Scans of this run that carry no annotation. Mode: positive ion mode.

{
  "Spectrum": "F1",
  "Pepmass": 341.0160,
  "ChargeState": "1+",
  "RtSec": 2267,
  "peakList": [[72.999, 3], [282.312, 2], [285.346, 3], [296.355, 11], [304.346, 9], [306.371, 23], [310.361, 3], [323.374, 6], [324.365, 78], [325.021, 100], [326.037, 100], [327.088, 3]]
}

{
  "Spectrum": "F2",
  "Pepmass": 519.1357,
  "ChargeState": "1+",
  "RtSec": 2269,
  "peakList": [[281.007, 64], [298.993, 12], [340.990, 2], [415.087, 3], [500.656, 2], [501.538, 7], [503.106, 100]]
}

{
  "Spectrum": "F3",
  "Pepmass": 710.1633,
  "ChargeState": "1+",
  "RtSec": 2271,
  "peakList": [[709.302, 100], [710.205, 50]]
}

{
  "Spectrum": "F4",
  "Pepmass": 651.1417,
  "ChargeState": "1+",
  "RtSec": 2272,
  "peakList": [[184.035, 100], [185.081, 6], [221.151, 16], [281.097, 6], [295.035, 7], [355.093, 26], [429.143, 17], [489.198, 19], [563.118, 9], [565.985, 5], [566.747, 5], [595.482, 6], [632.983, 14], [633.735, 12]]
}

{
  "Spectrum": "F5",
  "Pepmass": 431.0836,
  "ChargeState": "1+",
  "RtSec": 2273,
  "peakList": [[341.069, 24], [342.091, 42], [343.044, 100], [359.040, 3], [360.090, 6], [361.029, 14]]
}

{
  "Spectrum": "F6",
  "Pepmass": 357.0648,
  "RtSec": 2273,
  "peakList": [[91.057, 1], [266.999, 7], [267.999, 11], [268.996, 15], [270.974, 1], [285.009, 10], [286.009, 15], [287.006, 21], [340.039, 1], [341.035, 1], [357.067, 100]]
}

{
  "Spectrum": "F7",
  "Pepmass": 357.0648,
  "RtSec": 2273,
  "peakList": [[266.972, 32], [267.984, 39], [268.983, 100], [269.990, 3], [270.953, 7], [285.085, 8], [286.031, 10], [286.988, 28], [339.324, 2], [340.142, 3], [341.054, 11]]
}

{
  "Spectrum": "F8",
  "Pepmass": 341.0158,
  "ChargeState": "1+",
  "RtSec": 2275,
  "peakList": [[97.062, 3], [164.107, 2], [186.151, 2], [242.249, 3], [256.241, 2], [270.263, 4], [284.328, 3], [303.352, 3], [305.273, 55], [306.260, 7], [322.324, 5], [323.295, 100], [324.869, 94], [326.003, 7]]
}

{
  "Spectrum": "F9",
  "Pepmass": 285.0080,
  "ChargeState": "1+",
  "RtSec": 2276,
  "peakList": [[249.248, 40], [266.999, 59], [267.258, 38], [268.977, 91], [285.009, 100]]
}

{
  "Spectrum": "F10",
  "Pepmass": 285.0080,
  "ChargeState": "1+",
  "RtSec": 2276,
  "peakList": [[225.210, 2], [249.314, 13], [266.305, 4], [267.223, 39], [268.975, 100]]
}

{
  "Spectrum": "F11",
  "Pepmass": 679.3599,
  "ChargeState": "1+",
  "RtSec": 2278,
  "peakList": [[184.023, 19], [540.492, 10], [545.426, 11], [594.118, 26], [596.674, 11], [603.878, 10], [618.418, 14], [619.317, 20], [621.567, 18], [623.370, 12], [634.793, 13], [635.647, 15], [661.605, 100], [662.575, 51]]
}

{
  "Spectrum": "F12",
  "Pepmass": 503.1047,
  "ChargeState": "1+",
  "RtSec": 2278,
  "peakList": [[147.065, 39], [149.045, 90], [167.055, 9], [221.084, 28], [239.095, 7], [281.051, 100], [299.061, 56], [326.965, 32], [341.017, 27], [344.976, 32], [359.028, 16], [415.036, 54]]
}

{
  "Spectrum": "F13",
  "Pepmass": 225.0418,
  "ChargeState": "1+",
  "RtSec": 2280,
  "peakList": [[151.123, 3], [168.139, 3], [182.153, 2], [207.032, 12], [208.032, 5], [209.028, 100], [211.008, 13]]
}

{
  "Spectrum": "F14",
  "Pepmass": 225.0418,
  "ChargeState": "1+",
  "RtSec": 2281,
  "peakList": [[179.135, 3], [207.066, 20], [208.131, 8], [208.994, 100], [210.962, 10]]
}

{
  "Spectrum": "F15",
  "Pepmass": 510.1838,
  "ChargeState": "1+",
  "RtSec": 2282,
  "peakList": [[223.051, 18], [224.054, 4], [237.079, 100], [238.079, 35], [239.076, 77], [241.063, 2], [279.114, 5], [313.095, 3], [453.122, 10], [454.125, 5], [510.187, 6]]
}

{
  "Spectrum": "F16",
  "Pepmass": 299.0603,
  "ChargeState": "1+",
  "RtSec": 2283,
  "peakList": [[100.939, 88], [231.737, 90], [246.965, 100]]
}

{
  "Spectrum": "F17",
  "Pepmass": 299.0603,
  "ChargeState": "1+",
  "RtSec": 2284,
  "peakList": [[85.056, 8], [199.113, 6], [211.152, 5], [239.188, 14], [241.216, 3], [243.219, 6], [253.237, 9], [257.279, 5], [263.283, 10], [264.304, 4], [280.247, 5], [281.237, 40], [282.321, 20], [283.107, 100]]
}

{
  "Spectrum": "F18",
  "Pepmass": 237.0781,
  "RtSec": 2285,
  "peakList": [[116.968, 26], [134.979, 4], [195.036, 61], [237.079, 100]]
}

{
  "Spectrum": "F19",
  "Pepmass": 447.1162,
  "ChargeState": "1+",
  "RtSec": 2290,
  "peakList": [[128.954, 7], [133.085, 5], [147.065, 16], [149.045, 30], [150.043, 5], [151.041, 10], [225.043, 5], [326.984, 10], [341.017, 20], [342.018, 16], [343.015, 100], [359.026, 13], [360.028, 8], [361.025, 64]]
}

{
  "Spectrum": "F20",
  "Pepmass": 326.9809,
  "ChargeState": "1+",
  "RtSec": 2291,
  "peakList": [[98.984, 1], [164.920, 1], [310.961, 1], [311.961, 1], [326.986, 100]]
}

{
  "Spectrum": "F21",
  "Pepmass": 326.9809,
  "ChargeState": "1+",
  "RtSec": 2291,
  "peakList": [[133.001, 11], [174.924, 14], [178.068, 6], [245.085, 9], [250.990, 100], [252.012, 8], [267.195, 30], [268.286, 6], [269.094, 11], [284.280, 7], [285.178, 11], [308.336, 29], [309.239, 61], [310.188, 10]]
}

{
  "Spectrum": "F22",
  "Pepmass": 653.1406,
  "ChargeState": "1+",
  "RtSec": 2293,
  "peakList": [[355.113, 24], [431.160, 44], [581.621, 30], [593.519, 28], [595.410, 36], [596.634, 26], [597.365, 36], [609.475, 22], [622.682, 22], [625.745, 20], [630.949, 21], [634.877, 96], [635.682, 100], [636.506, 100]]
}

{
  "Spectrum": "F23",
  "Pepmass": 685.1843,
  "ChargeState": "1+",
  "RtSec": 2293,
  "peakList": [[128.954, 16], [133.086, 16], [184.073, 100], [221.084, 19], [341.017, 40], [342.018, 33], [353.365, 10], [355.071, 26], [356.070, 14], [359.029, 16], [360.030, 21], [401.986, 9], [430.087, 17], [669.194, 20]]
}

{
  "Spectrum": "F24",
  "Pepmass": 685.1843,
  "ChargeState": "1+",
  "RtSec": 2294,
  "peakList": [[184.067, 24], [341.069, 13], [342.162, 11], [355.139, 17], [356.097, 11], [429.232, 54], [430.154, 83], [600.258, 16], [624.969, 17], [650.513, 11], [666.773, 24], [667.592, 100], [668.423, 66], [669.164, 11]]
}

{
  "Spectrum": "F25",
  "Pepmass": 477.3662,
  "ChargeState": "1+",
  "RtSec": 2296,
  "peakList": [[137.122, 6], [377.357, 7], [392.145, 6], [392.979, 7], [405.416, 6], [417.369, 13], [421.356, 14], [431.376, 8], [433.461, 6], [441.386, 12], [458.515, 5], [459.461, 100], [460.401, 28], [461.353, 6]]
}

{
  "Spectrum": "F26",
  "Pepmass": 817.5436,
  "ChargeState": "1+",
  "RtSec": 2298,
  "peakList": [[219.192, 10], [479.314, 2], [576.287, 83], [632.295, 100], [687.398, 3], [688.388, 17]]
}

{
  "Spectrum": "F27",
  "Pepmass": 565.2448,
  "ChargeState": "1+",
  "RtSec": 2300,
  "peakList": [[215.179, 2], [241.184, 3], [271.231, 7], [279.155, 5], [335.091, 12], [371.194, 4], [453.216, 7], [477.179, 3], [509.200, 100], [546.575, 5], [547.498, 13], [548.477, 6]]
}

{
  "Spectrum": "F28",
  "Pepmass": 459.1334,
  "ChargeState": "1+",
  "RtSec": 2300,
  "peakList": [[147.065, 2], [149.045, 7], [163.060, 21], [181.071, 3], [221.084, 12], [223.064, 2], [237.079, 100], [239.095, 3], [266.999, 4], [281.051, 6], [285.009, 5], [299.061, 4], [355.070, 4], [403.203, 2]]
}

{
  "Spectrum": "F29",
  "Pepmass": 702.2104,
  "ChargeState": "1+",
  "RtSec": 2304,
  "peakList": [[149.045, 9], [223.064, 30], [225.044, 6], [266.999, 14], [281.051, 26], [285.009, 21], [299.060, 16], [341.017, 39], [355.069, 100], [359.029, 21], [371.103, 4], [415.031, 3], [429.088, 11], [436.060, 4]]
}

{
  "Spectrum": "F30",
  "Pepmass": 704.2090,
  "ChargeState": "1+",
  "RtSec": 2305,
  "peakList": [[223.043, 18], [297.037, 10], [355.107, 22], [357.148, 17], [371.084, 27], [372.152, 21], [373.143, 41], [429.163, 22], [430.151, 23], [431.130, 54], [445.154, 29], [446.175, 22], [447.174, 82], [669.124, 100]]
}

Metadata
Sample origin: Homo sapiens
Acquired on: LTQ Orbitrap Velos
Method: lipidomics, positive mode
Material: Calu-3 2B4 cells
Time: 24 hours
Treatment: mock infection
Data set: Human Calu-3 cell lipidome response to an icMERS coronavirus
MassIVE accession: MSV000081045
